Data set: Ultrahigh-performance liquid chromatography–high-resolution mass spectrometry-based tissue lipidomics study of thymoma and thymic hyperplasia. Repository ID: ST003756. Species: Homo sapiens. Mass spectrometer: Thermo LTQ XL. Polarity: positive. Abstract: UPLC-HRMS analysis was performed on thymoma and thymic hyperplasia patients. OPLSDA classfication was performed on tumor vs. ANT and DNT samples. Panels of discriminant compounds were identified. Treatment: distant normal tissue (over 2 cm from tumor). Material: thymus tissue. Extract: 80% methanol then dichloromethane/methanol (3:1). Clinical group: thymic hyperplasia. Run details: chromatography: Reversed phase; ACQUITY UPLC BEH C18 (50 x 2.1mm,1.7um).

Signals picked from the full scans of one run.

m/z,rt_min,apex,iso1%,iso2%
496.420,1.10,2.7e4,20,-
535.519,1.10,1.9e4,28,-
702.580,1.10,1.2e4,50,-
832.560,1.10,1.0e4,76,-
854.573,1.10,8.7e3,111,-
200.146,1.10,7.0e3,-,-
431.384,1.11,3.8e4,21,-
382.331,1.11,1.4e4,-,-
792.558,1.11,9.0e3,49,-
655.634,1.11,4.7e3,-,-
378.409,1.11,4.2e3,-,-
811.553,1.11,4.0e3,-,-
452.394,1.13,2.4e4,20,-
356.389,1.13,2.1e4,23,-
568.426,1.13,1.5e4,35,-
551.587,1.13,1.4e4,55,-
626.549,1.13,1.0e4,48,-
728.596,1.13,9.2e3,-,-
273.291,1.13,8.1e3,-,-
372.347,1.13,3.9e3,-,-
748.532,1.15,7.8e3,-,-
258.280,1.15,7.5e3,-,-
788.535,1.15,7.0e3,76,-
227.212,1.15,6.6e3,-,-
282.297,1.15,6.5e3,-,-
597.513,1.15,4.7e3,-,-
452.292,1.15,4.4e3,-,-
270.329,1.15,3.8e3,-,-
398.435,1.16,1.9e4,27,-
472.357,1.16,1.1e4,32,-
935.738,1.16,1.1e4,50,-
438.240,1.16,8.5e3,-,-
813.498,1.16,7.9e3,-,-
320.235,1.16,7.4e3,-,-
679.518,1.16,7.2e3,-,-
398.362,1.16,6.1e3,-,-
913.799,1.16,5.7e3,-,-
810.546,1.16,5.6e3,133,-
1191.961,1.16,5.4e3,-,-
788.546,1.16,5.1e3,78,-
500.212,1.16,4.7e3,-,-
256.228,1.16,4.3e3,-,-
616.454,1.16,4.2e3,-,-
434.218,1.16,4.0e3,-,-
707.623,1.16,3.6e3,-,-
584.419,1.16,3.3e3,-,-
241.506,1.16,2.9e3,-,-
315.437,1.16,2.7e3,-,-
623.529,1.18,4.4e4,34,6
665.577,1.18,2.5e4,46,-
585.532,1.18,2.4e4,37,-
647.502,1.18,2.4e4,48,-
105.042,1.18,2.2e4,-,-
352.394,1.18,2.1e4,19,-
408.368,1.18,1.8e4,25,-
198.275,1.18,1.6e4,-,-
200.143,1.18,1.4e4,-,-
354.409,1.18,1.3e4,-,-
384.361,1.18,1.1e4,-,-
785.503,1.18,1.0e4,-,-
928.772,1.18,9.8e3,58,-
626.410,1.18,9.2e3,37,-
567.419,1.18,8.2e3,-,-
918.745,1.18,6.4e3,88,-
846.673,1.18,6.0e3,-,-
789.668,1.18,5.8e3,-,-
273.494,1.18,5.7e3,-,-
434.323,1.18,5.7e3,-,-
384.373,1.18,5.3e3,-,-
404.313,1.18,4.7e3,-,-
286.927,1.18,4.5e3,-,-
346.906,1.18,4.5e3,-,-
383.334,1.18,4.0e3,-,-
270.244,1.18,3.6e3,-,-
402.316,1.18,3.5e3,-,-
555.400,1.18,3.4e3,-,-
511.376,1.18,2.9e3,-,-
163.148,1.18,2.8e3,-,-
917.785,1.20,4.5e4,47,13
458.305,1.20,2.8e4,28,-
412.378,1.20,2.0e4,-,-
549.409,1.20,1.1e4,42,-
631.524,1.20,9.4e3,57,-
767.686,1.20,9.1e3,65,-
410.245,1.20,8.1e3,-,-
534.437,1.20,7.8e3,-,-
667.597,1.20,7.3e3,48,-
651.525,1.20,6.8e3,48,-
766.522,1.20,6.3e3,95,-
350.254,1.20,6.0e3,-,-
482.323,1.20,6.0e3,-,-
504.231,1.20,5.9e3,-,-
288.287,1.20,5.8e3,-,-
209.154,1.20,5.3e3,-,-
554.209,1.20,5.3e3,-,-
488.393,1.20,5.1e3,-,-
769.664,1.20,4.5e3,63,-
226.181,1.20,4.5e3,-,-
729.601,1.20,4.2e3,-,-
723.159,1.20,3.9e3,-,-
